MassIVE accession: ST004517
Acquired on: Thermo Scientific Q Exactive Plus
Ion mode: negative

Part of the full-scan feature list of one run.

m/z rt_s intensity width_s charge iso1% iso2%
406.9916 89 9.3e4 9 - - -
433.1236 89 8.4e4 10 - - -
317.0990 90 9.5e5 5 1 12 -
273.0729 90 7.2e5 7 1 12 4
227.0674 90 5.1e5 9 1 13 -
263.0440 90 1.5e5 4 - - -
258.0315 90 1.5e5 11 - - -
257.9474 90 1.4e5 14 - - -
259.0572 90 8.8e4 5 - - -
332.1464 91 3.5e5 5 - - -
130.0510 91 3.4e5 5 - - -
200.0565 91 3.1e5 6 - - -
495.1950 91 1.5e5 3 - - -
224.9521 91 1.4e5 13 - - -
550.2255 91 1.2e5 5 - - -
173.0931 91 6.9e5 5 1 8 -
196.0252 91 1.0e5 5 - - -
217.1194 92 1.5e5 5 - - -
201.9970 92 1.1e5 19 - - -
237.0075 92 1.4e5 10 - - -
274.0933 92 1.2e5 7 - - -
233.9344 92 1.0e5 6 - - -
261.9417 92 9.4e4 4 - - -
116.8862 92 9.1e4 3 - - -
199.0725 92 8.5e4 5 - - -
213.0882 93 3.6e5 5 1 9 -
349.1252 93 1.1e5 5 - - -
208.0614 93 1.1e5 5 - - -
302.0333 94 3.3e5 14 1 14 -
294.0943 94 1.9e5 5 - - -
205.0718 94 1.2e5 15 - - -
259.0936 94 1.1e5 4 - - -
161.0455 94 9.2e5 5 - - -
432.1203 94 2.3e5 13 - - -
308.1100 95 2.7e5 5 1 10 -
144.0302 95 8.0e4 6 - - -
147.0663 96 6.1e5 8 1 6 -
219.0510 96 9.1e4 8 - - -
215.1401 96 2.9e5 5 1 11 -
505.2151 96 1.2e5 4 1 23 -
494.1992 96 1.1e5 5 - - -
568.2107 96 1.0e5 4 - - -
317.0207 96 9.2e4 5 - - -
164.0718 97 6.6e5 12 - - -
369.1146 97 1.5e5 5 1 18 -
198.0747 97 1.5e5 5 - - -
297.1191 97 1.4e5 5 - - -
238.0758 97 1.1e5 4 - - -
361.1068 98 3.8e5 5 1 17 22
218.1035 98 3.6e5 32 1 10 -
187.1089 98 3.0e5 26 1 10 -
229.0354 98 2.4e5 5 1 12 -
491.1935 98 1.4e5 5 1 22 -
406.1048 98 1.2e5 6 1 21 -
181.0368 98 1.2e5 5 - - -
207.0875 98 8.9e4 25 - - -
99.0451 98 8.5e4 5 - - -
112.9855 98 4.9e5 24 - - -
153.0323 98 4.1e5 4 1 6 -
276.0176 98 4.1e5 8 1 9 6
284.0256 98 2.3e5 8 - - -
126.0390 98 2.2e5 6 1 16 -
196.0615 98 2.1e5 6 - - -
209.0491 98 9.8e4 5 - - -
214.0722 98 8.9e4 7 - - -
360.0989 98 8.7e4 6 - - -
281.0990 99 1.8e5 9 1 11 -
230.0129 99 1.5e5 11 - - -
329.0852 99 1.5e5 6 - - -
288.1314 99 8.7e4 5 - - -
201.0882 99 1.0e5 6 - - -
243.0484 102 1.9e5 11 - - -
186.0773 103 3.0e5 10 1 9 -
144.0666 103 4.5e5 12 1 6 -
138.0561 104 1.5e5 9 1 8 -
213.1247 104 9.5e4 7 1 11 -
188.0930 106 2.3e5 6 1 9 -
170.0460 106 1.1e5 7 - - -
145.0507 107 2.9e5 8 1 6 -
103.0401 108 5.7e5 6 1 4 -
184.0617 109 1.6e5 9 1 10 -
180.1144 111 9.2e4 8 1 11 -
163.0613 111 5.1e5 6 1 7 -
88.9881 112 6.8e5 5 - - -
359.1574 112 8.5e4 7 1 15 -
495.1704 113 8.0e4 7 - - -
330.0693 115 5.1e5 8 1 10 2
225.0883 115 2.7e5 8 1 10 -
313.0792 116 1.6e5 8 - - -
160.0075 116 8.7e4 7 - - -
159.0664 116 2.1e5 13 1 8 -
320.0736 116 1.9e5 9 1 12 -
257.0782 116 1.8e5 9 1 12 5
303.0835 116 1.5e5 8 1 12 -
200.0566 117 8.5e4 8 - - -
201.1246 118 1.4e5 8 1 11 -
283.0685 118 4.6e5 8 1 10 -
166.0510 119 4.0e5 6 1 7 -
211.0726 119 3.8e5 7 1 9 -
210.0409 119 1.6e5 7 - - -
202.0723 124 7.7e5 7 1 9 -
88.9881 124 7.2e5 11 - - -
215.1402 124 3.5e5 9 1 12 -
126.9972 126 9.5e4 10 - - -
237.0883 127 8.9e4 8 1 13 -
214.8802 127 2.5e5 24 1 3 32
201.0407 127 1.9e5 6 1 9 -
189.0406 127 1.2e5 7 1 9 -
206.0460 128 2.6e5 60 - - -
241.8991 128 2.0e5 24 - - -
187.8611 128 1.2e5 23 - - -
332.1465 132 9.1e4 8 1 15 -
230.9599 133 9.8e4 7 - - -
87.0452 134 3.5e5 8 1 5 -
215.1402 138 4.0e5 8 1 11 -
88.9881 140 7.0e5 2 - - -
295.0936 141 2.3e5 8 1 19 -
245.1143 142 6.4e5 8 1 11 2
177.0228 143 8.7e4 12 - - -
360.1413 143 8.5e4 9 1 17 -
213.1246 145 5.6e5 33 - - -
165.0418 145 2.3e5 10 1 6 -
218.0129 145 1.1e5 8 1 7 -
309.1093 147 2.2e5 8 1 16 -
117.0193 148 6.8e5 12 - - -
215.1038 148 1.2e5 8 1 14 6
208.0613 149 1.1e5 7 - - -
277.0863 149 5.8e5 7 1 10 5
144.0666 149 2.9e5 9 1 7 -
130.0873 151 2.9e5 20 - - -
245.0930 151 8.2e4 8 - - -
117.0557 153 3.4e5 4 - - -
164.0645 154 9.2e4 9 - - -
96.9696 156 1.9e5 64 - - -
406.1618 157 5.1e5 7 1 20 -
326.0994 157 9.3e4 10 - - -
355.0758 157 1.8e5 9 1 12 -
277.0596 158 3.0e5 8 1 11 33
308.9942 158 1.3e5 23 - - -
310.0020 158 3.7e5 23 - - -
173.0819 158 1.6e5 9 - - -
88.9880 159 8.1e5 26 - - -
255.0445 159 7.9e5 7 1 11 -
305.0821 159 3.5e5 10 - - -
318.0098 160 2.2e5 21 - - -
165.0306 160 1.9e5 56 - - -
593.1464 160 1.3e5 9 1 37 9
429.0752 161 4.7e5 11 1 24 16
437.0831 161 1.6e5 9 1 28 7
548.1488 161 1.3e5 8 1 37 28
210.0772 161 9.9e4 9 1 13 -
283.0683 161 8.9e4 7 - - -
343.9821 161 8.4e4 17 - - -
446.0653 161 8.4e4 16 - - -
147.0451 161 5.1e5 11 - - -
232.0591 161 5.0e5 14 - - -
96.9696 161 2.1e5 178 - - -
712.2198 161 1.2e5 6 1 41 9
165.0690 161 8.7e4 11 - - -
474.0729 162 1.5e5 13 1 23 -
351.0050 162 9.9e4 11 1 19 -
428.0672 162 8.3e4 13 - - -
146.9660 162 5.9e5 7 - - -
231.9317 162 2.9e5 23 - - -
218.0128 162 1.7e5 6 - - -
112.9856 163 6.3e5 59 - - -
246.0984 163 1.7e5 8 1 11 -
281.0990 163 8.5e4 7 - - -
217.1194 164 2.4e5 8 1 10 -
88.9881 168 6.8e5 8 - - -
267.0736 169 2.9e5 13 1 11 -
253.1308 173 3.3e5 9 1 13 -
88.9881 173 7.1e5 5 - - -
175.0613 175 1.9e5 8 1 9 -
277.0830 175 8.6e4 8 1 13 -
147.0122 175 9.1e4 23 1 9 -
244.1304 176 2.1e5 8 1 12 -
130.0874 177 2.8e5 8 - - -
258.1460 177 8.3e4 8 1 11 -
88.9881 178 6.4e5 4 - - -
202.0722 179 1.8e5 8 - - -
201.1246 180 3.3e5 8 1 10 -
152.0353 181 3.1e5 8 1 7 -
303.1021 181 1.2e5 9 1 13 -
208.0650 182 1.2e5 13 - - -
87.0451 183 5.4e5 5 - - -
346.1620 183 1.3e5 9 1 14 -
158.0823 183 2.9e5 13 - - -
216.0127 185 9.7e4 10 - - -
302.1358 185 8.1e4 8 1 13 -
87.0451 185 7.1e5 5 1 5 -
230.9598 185 1.3e5 8 - - -
113.0244 185 1.2e5 11 1 5 -
88.9881 187 7.5e5 6 - - -
309.1093 189 1.7e5 9 1 16 -
226.0359 190 1.1e5 8 1 12 -
231.1351 191 2.1e5 7 1 11 -
225.0882 192 1.8e5 10 1 12 -
217.1194 192 1.3e5 7 1 12 -
88.9881 193 7.2e5 6 - - -
213.0882 194 9.9e4 9 - - -
88.9881 195 7.1e5 7 - - -
328.1515 196 1.3e5 10 1 16 -
230.0130 198 1.4e5 8 1 9 6
360.1778 199 1.1e5 9 1 13 -
130.0873 200 3.1e5 32 - - -
203.0828 200 2.6e5 77 - - -
227.1039 200 1.8e5 8 1 11 -
179.0351 200 1.2e5 23 1 11 -
90.9859 201 8.3e4 7 - - -
163.0071 201 1.2e5 8 - - -
88.9881 202 7.1e5 2 - - -
443.1770 203 8.4e4 8 - - -
88.9880 203 7.1e5 5 - - -
281.0991 204 3.8e5 9 - - -
198.9365 207 5.1e5 110 - - -
207.9313 209 3.3e5 333 - - -
241.8991 210 3.0e5 24 - - -
207.0875 211 5.6e5 8 1 9 -
88.9881 211 6.6e5 21 - - -
214.8802 211 2.6e5 62 - - -
216.8770 211 8.9e4 24 - - -
117.0193 213 3.0e5 10 - - -
221.0668 216 8.3e4 6 1 8 -
235.9263 217 3.3e5 390 - - -
187.8611 217 9.9e4 64 - - -
201.1246 218 3.5e5 6 1 11 -
229.1558 221 1.6e5 8 1 12 -
130.0873 222 2.4e5 12 - - -
346.1621 222 4.2e5 6 1 14 2
231.1352 222 2.0e5 6 1 11 -
117.0193 224 2.9e5 5 - - -
244.0287 227 1.9e5 6 1 9 5
200.0389 227 1.0e5 6 - - -
117.0194 228 3.0e5 540 - - -
570.1354 228 2.0e5 4 1 22 5
245.0968 228 3.5e5 19 - - -
227.1039 230 5.6e5 6 1 11 -
308.1100 230 1.5e5 5 1 11 -
208.0650 231 5.7e5 5 1 8 5
165.0306 232 4.8e5 8 - - -
160.0404 234 2.1e5 6 - - -
274.0335 234 8.5e4 6 1 14 -
162.0561 234 1.0e5 5 - - -
165.0306 234 8.9e5 2 - - -
153.0194 235 9.9e4 6 1 11 -
316.1515 236 1.5e5 5 1 15 -
340.1151 236 1.2e5 6 1 14 -
566.1776 236 9.5e4 8 2 50 -
554.1406 237 2.9e5 6 1 24 4
121.0407 237 4.1e5 4 1 7 -
189.0770 237 1.3e5 5 1 9 -
194.1300 239 1.4e5 6 1 10 -
204.0303 240 2.0e5 4 1 12 -
189.0406 241 1.1e5 5 1 10 -
216.0878 241 4.9e5 6 1 10 -
184.0616 242 4.3e5 5 1 8 -
229.1558 243 3.8e5 4 1 12 -
241.1083 244 1.2e5 4 1 12 -
231.1351 244 1.1e5 6 1 12 -
515.1407 245 1.3e5 3 1 22 -
190.0545 246 2.0e5 6 - - -
145.0507 247 8.9e5 11 - - -
269.1144 248 3.8e5 4 1 14 1
1013.3600 248 9.1e4 3 1 42 19
209.0568 250 1.1e5 3 1 9 -
233.1031 251 1.5e5 4 1 12 -
131.0713 252 4.9e5 5 1 6 -
101.0608 252 1.9e5 4 1 4 -
149.0278 253 6.9e5 4 1 6 4
360.1414 253 2.1e5 4 1 15 -
176.0388 255 1.4e5 5 - - -
225.0884 257 1.3e5 4 1 12 -
279.0849 257 1.3e5 3 - - -
166.0510 259 8.9e4 4 1 9 -
269.0669 261 8.5e4 5 1 15 -
545.1293 261 3.1e5 3 1 20 5
243.1351 262 1.5e5 4 1 13 -
259.0760 262 1.0e5 5 1 12 -
306.1308 262 9.7e4 4 1 8 -
187.0614 262 9.1e4 5 - - -
229.1558 264 9.1e5 8 1 12 -
253.1196 264 1.1e5 5 1 12 -
143.0715 264 9.8e4 7 - - -
283.1301 264 9.8e4 4 1 18 -
101.0608 265 1.7e5 3 1 6 -
254.0672 265 1.2e5 3 1 11 -
344.1828 265 2.9e5 4 1 17 -
158.0823 267 4.4e5 10 - - -
239.0926 267 3.9e5 4 1 13 -
302.0883 267 1.2e5 4 1 12 -
227.1040 268 7.8e5 4 1 11 -
290.0994 268 1.8e5 4 - - -
189.0769 268 1.6e5 3 1 11 -
342.0875 269 2.4e5 4 1 12 -
172.0980 269 8.3e4 5 - - -
158.0823 269 8.0e5 8 - - -
221.0932 269 4.5e5 4 1 11 -
204.0302 270 3.4e5 3 1 10 -
316.1513 271 2.3e5 4 1 11 -
272.0600 271 2.0e5 3 1 12 -
349.0130 271 1.7e5 10 1 17 -
429.1541 271 4.3e5 3 1 25 -
271.0701 271 4.0e5 9 1 14 -
249.0881 271 2.9e5 5 1 13 -
116.0505 271 2.4e5 4 - - -
431.2298 271 1.7e5 3 1 29 -
665.1814 271 1.6e5 3 1 44 28
204.0803 271 1.4e5 4 - - -
288.0603 271 1.3e5 4 - - -
142.0662 271 9.6e4 7 - - -
210.0407 272 1.1e5 3 - - -
357.0208 272 1.0e5 10 1 20 -
99.0451 273 2.0e5 4 - - -
330.1671 273 4.8e5 3 1 14 -
313.1043 273 3.6e5 3 1 14 -
386.1094 273 8.8e4 3 - - -
295.1276 276 1.2e5 9 - - -
235.1089 276 1.5e5 4 1 14 -
158.0823 277 4.8e5 2 - - -
259.0760 277 1.3e5 4 1 13 -
414.1704 277 1.0e5 3 1 21 -
265.0931 278 1.5e5 3 1 10 -
221.0681 279 1.5e5 4 1 10 -
345.1192 279 1.1e5 3 1 15 -
158.0822 279 7.6e5 2 - - -
253.0830 281 8.7e5 3 1 11 -
279.0986 281 7.3e5 3 1 13 -
261.0881 281 1.1e5 4 1 13 -
216.1241 281 7.5e5 3 1 10 -
316.1513 281 2.2e5 3 1 16 -
387.0187 281 1.7e5 3 1 12 7
324.0230 282 4.3e5 3 1 11 8
291.0988 282 1.1e5 3 1 17 -
116.0717 282 2.1e5 8 1 6 -
312.1930 283 2.5e5 7 1 17 -
297.0550 283 1.7e5 3 1 12 -
175.0976 283 1.6e5 4 1 10 -
1004.3540 284 1.6e5 3 2 81 -
229.0718 285 1.0e5 3 1 9 -
222.0773 286 7.1e5 4 1 12 -
247.1089 287 1.7e5 3 1 14 -
342.1670 288 2.8e5 3 1 14 -
294.1461 288 1.3e5 3 1 14 -
192.0304 288 6.1e5 4 1 9 -
249.0882 288 2.2e5 3 1 13 -
229.1558 289 4.6e5 4 1 12 -
224.0566 290 7.6e5 4 1 9 -
138.0197 292 5.5e5 4 1 6 -
94.0298 292 4.3e5 3 1 5 -
242.0494 292 1.0e5 4 - - -
227.1039 293 7.7e5 4 1 11 -
377.1216 293 1.4e5 3 1 17 -
189.0770 293 9.1e4 4 - - -
188.0355 293 5.0e5 3 1 10 -
418.2461 293 1.8e5 3 1 19 -
144.0455 293 1.3e5 3 - - -
319.0971 293 9.1e4 4 1 19 -
329.2084 294 1.9e5 3 1 19 -
209.0933 294 8.5e4 3 - - -
491.1408 295 2.8e5 3 1 22 6
198.0773 296 1.8e5 4 1 10 -
324.1090 296 9.7e4 5 1 15 -
248.0599 297 8.1e5 4 1 9 5
325.0071 297 3.1e5 3 1 11 8
230.0493 297 1.8e5 4 1 8 -
280.0827 298 7.0e5 3 1 14 -
349.2134 298 1.1e5 3 1 22 -
194.0460 299 3.6e5 4 1 8 -
197.0432 299 1.6e5 6 1 8 -
214.0335 299 1.2e5 6 1 7 18
274.9862 299 9.3e4 6 1 9 15
322.1047 299 9.2e4 3 1 14 -
384.2141 300 3.5e5 5 1 19 -
266.1036 301 4.4e5 3 1 15 -
329.0991 301 8.5e4 3 1 15 -
293.1509 302 1.1e5 4 1 15 -
172.0981 303 1.2e5 4 1 7 -
283.1301 303 8.0e4 3 1 12 -
175.0613 304 1.7e5 3 1 7 -
289.1659 304 1.7e5 5 1 16 -
145.0507 305 9.1e5 4 1 6 -
239.1039 305 3.4e5 3 1 12 -
490.2673 305 2.1e5 3 1 28 -
101.0608 305 8.0e4 11 - - -
138.0561 306 4.0e5 3 1 6 -
203.0927 306 1.2e5 3 1 9 -
182.0461 306 1.1e5 3 - - -
137.0244 308 2.1e5 4 1 7 -
291.1352 308 6.3e5 4 1 15 1
263.1402 308 2.4e5 4 1 13 -
308.1253 308 1.3e5 4 1 15 -
383.1283 308 1.1e5 4 1 20 -
146.9660 309 4.4e5 98 - - -
315.1451 309 1.1e5 4 1 18 -
378.1406 309 9.0e4 3 1 16 -
199.0977 309 2.1e5 3 1 10 -
303.9592 309 8.2e4 3 - - -
293.1143 310 9.2e5 3 1 15 2
153.0194 310 1.3e5 4 1 9 -
